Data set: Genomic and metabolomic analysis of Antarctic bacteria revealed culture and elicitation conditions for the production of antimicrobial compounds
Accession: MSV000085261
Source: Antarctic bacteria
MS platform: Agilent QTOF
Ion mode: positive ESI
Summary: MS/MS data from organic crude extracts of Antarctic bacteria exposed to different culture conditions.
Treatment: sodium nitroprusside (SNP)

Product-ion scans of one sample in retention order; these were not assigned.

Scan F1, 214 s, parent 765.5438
BEGIN PEAKS
57.0334;21
81.0679;10
87.0642;11
106.0721;9
109.0301;5
123.1116;6
166.0910;10
172.1151;6
193.1152;6
196.1254;7
209.1318;12
242.2821;15
269.2200;5
299.2661;6
300.2727;8
307.1919;9
323.9973;5
483.2892;21
485.2945;5
497.3033;8
498.3006;17
499.3020;6
511.3210;10
512.3289;11
523.3367;5
545.2915;5
617.4750;7
765.5491;100
END PEAKS

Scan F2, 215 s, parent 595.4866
BEGIN PEAKS
410.4147;1
415.3329;1
595.4898;100
END PEAKS

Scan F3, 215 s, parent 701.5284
BEGIN PEAKS
59.0476;7
373.0923;1
551.2109;2
566.8912;2
615.4238;5
645.3551;2
645.3902;1
701.5308;100
END PEAKS

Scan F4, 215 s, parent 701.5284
BEGIN PEAKS
90.9778;4
110.0232;3
331.1808;3
645.3616;9
687.4095;7
701.5316;100
END PEAKS

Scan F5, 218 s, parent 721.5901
BEGIN PEAKS
91.9078;1
221.0787;2
321.2893;2
430.9151;2
452.9243;1
554.8848;1
637.7773;1
671.6168;1
721.5940;100
END PEAKS

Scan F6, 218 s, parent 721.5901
BEGIN PEAKS
131.0759;2
231.1604;1
242.2788;1
284.2631;2
405.2809;2
429.0937;2
518.0015;1
532.7260;2
610.4310;1
612.2640;1
653.9576;2
681.4562;1
717.1048;2
718.3270;1
718.8553;1
721.5929;100
END PEAKS

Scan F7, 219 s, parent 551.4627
BEGIN PEAKS
194.1578;5
257.1843;7
296.2861;3
311.0071;4
314.3103;3
551.4603;100
END PEAKS

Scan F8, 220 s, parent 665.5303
BEGIN PEAKS
288.9736;1
609.4011;1
652.2524;1
665.5295;100
END PEAKS

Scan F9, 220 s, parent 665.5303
BEGIN PEAKS
297.2795;2
298.2993;1
311.2900;1
365.2390;1
510.1699;1
514.4285;1
597.1962;1
609.4072;1
625.2402;1
665.5325;100
END PEAKS

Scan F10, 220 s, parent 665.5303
BEGIN PEAKS
85.0991;6
226.9454;2
267.0016;1
283.2653;6
284.2731;1
297.2734;1
311.2967;4
312.3097;1
337.3430;2
441.1975;2
552.3143;2
648.6501;1
663.5765;1
665.5279;100
END PEAKS

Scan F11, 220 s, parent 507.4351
BEGIN PEAKS
491.0495;1
504.8118;1
507.4362;100
END PEAKS

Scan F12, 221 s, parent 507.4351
BEGIN PEAKS
69.0674;3
73.0003;3
73.0295;1
89.0564;1
136.1243;2
203.1759;4
273.2155;3
283.1906;1
342.0159;2
507.4407;100
END PEAKS

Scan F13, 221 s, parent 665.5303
BEGIN PEAKS
496.2868;1
553.3224;1
609.3840;1
609.4148;1
665.5325;100
END PEAKS

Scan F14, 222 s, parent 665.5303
BEGIN PEAKS
57.0692;1
496.2584;1
553.3388;1
609.3868;5
610.4156;1
665.5323;100
END PEAKS

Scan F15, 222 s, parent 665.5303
BEGIN PEAKS
57.0690;2
60.9119;1
147.1170;1
283.2610;2
296.3266;1
305.0268;1
311.3087;1
327.0847;1
328.0728;1
383.1384;3
384.1303;2
440.1905;2
440.2185;2
441.2036;7
441.2398;1
442.3309;1
495.2582;2
496.2655;17
496.8420;1
497.2668;7
498.2770;2
553.3213;2
609.3815;1
611.3972;1
662.9883;1
665.5291;100
END PEAKS

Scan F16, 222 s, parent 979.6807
BEGIN PEAKS
316.1342;1
333.9428;1
664.6398;1
691.5928;2
695.3943;7
696.4124;2
713.4308;2
805.7239;3
947.6971;1
965.7457;1
973.8687;2
978.0671;2
979.6780;100
END PEAKS

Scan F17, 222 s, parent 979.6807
BEGIN PEAKS
86.0868;4
345.8955;2
355.0680;4
521.1238;1
616.3918;1
673.4102;2
695.4030;17
696.0020;2
696.3998;22
912.5907;4
974.9225;1
977.9716;3
979.6835;100
END PEAKS

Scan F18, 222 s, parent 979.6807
BEGIN PEAKS
145.0829;4
159.1174;8
311.2944;3
327.1735;9
504.9583;3
639.0041;5
655.3287;5
691.3758;3
695.4155;100
696.1752;2
696.3404;5
696.4146;49
697.4159;22
713.4391;5
714.4285;6
714.6990;5
979.6813;34
END PEAKS

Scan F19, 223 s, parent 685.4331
BEGIN PEAKS
685.4395;100
685.6218;1
685.6662;1
END PEAKS

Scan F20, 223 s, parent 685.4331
BEGIN PEAKS
685.4390;100
END PEAKS

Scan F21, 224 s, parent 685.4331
BEGIN PEAKS
685.3557;1
685.4390;100
685.5985;1
END PEAKS

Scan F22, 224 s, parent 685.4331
BEGIN PEAKS
685.4373;100
END PEAKS

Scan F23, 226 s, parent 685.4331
BEGIN PEAKS
685.4374;100
END PEAKS

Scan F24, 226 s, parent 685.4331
BEGIN PEAKS
685.4393;100
685.6517;1
END PEAKS

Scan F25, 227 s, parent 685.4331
BEGIN PEAKS
216.1784;1
685.4377;100
END PEAKS

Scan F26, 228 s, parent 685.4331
BEGIN PEAKS
223.1301;1
685.4371;100
END PEAKS

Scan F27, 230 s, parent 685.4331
BEGIN PEAKS
669.7020;1
685.4381;100
END PEAKS

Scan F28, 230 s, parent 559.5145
BEGIN PEAKS
69.9682;1
559.5177;100
END PEAKS

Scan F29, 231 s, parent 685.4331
BEGIN PEAKS
525.8445;1
685.4382;100
END PEAKS

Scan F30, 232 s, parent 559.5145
BEGIN PEAKS
559.5184;100
559.6866;1
END PEAKS

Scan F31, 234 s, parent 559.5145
BEGIN PEAKS
556.8873;1
559.5159;100
END PEAKS

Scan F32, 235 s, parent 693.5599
BEGIN PEAKS
116.0542;1
664.4506;1
693.5644;100
END PEAKS

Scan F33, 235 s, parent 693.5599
BEGIN PEAKS
73.0470;2
87.0423;2
155.1108;1
179.0981;1
312.2911;1
325.3050;1
341.0254;2
341.1784;1
355.0750;4
410.2889;1
437.3707;1
440.3262;1
495.2789;3
633.6129;1
637.5471;2
690.4407;1
693.5629;100
END PEAKS

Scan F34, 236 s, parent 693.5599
BEGIN PEAKS
440.9415;1
442.3965;1
678.4259;1
691.6043;1
693.5634;100
END PEAKS

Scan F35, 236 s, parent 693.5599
BEGIN PEAKS
156.0434;1
309.2819;1
311.2961;1
325.3091;1
477.4516;1
560.8560;1
693.5653;100
END PEAKS

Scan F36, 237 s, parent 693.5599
BEGIN PEAKS
85.0467;3
147.0615;1
189.0812;1
368.0792;1
410.3092;1
510.2807;1
689.6508;1
689.8840;1
691.0956;1
693.5642;100
END PEAKS
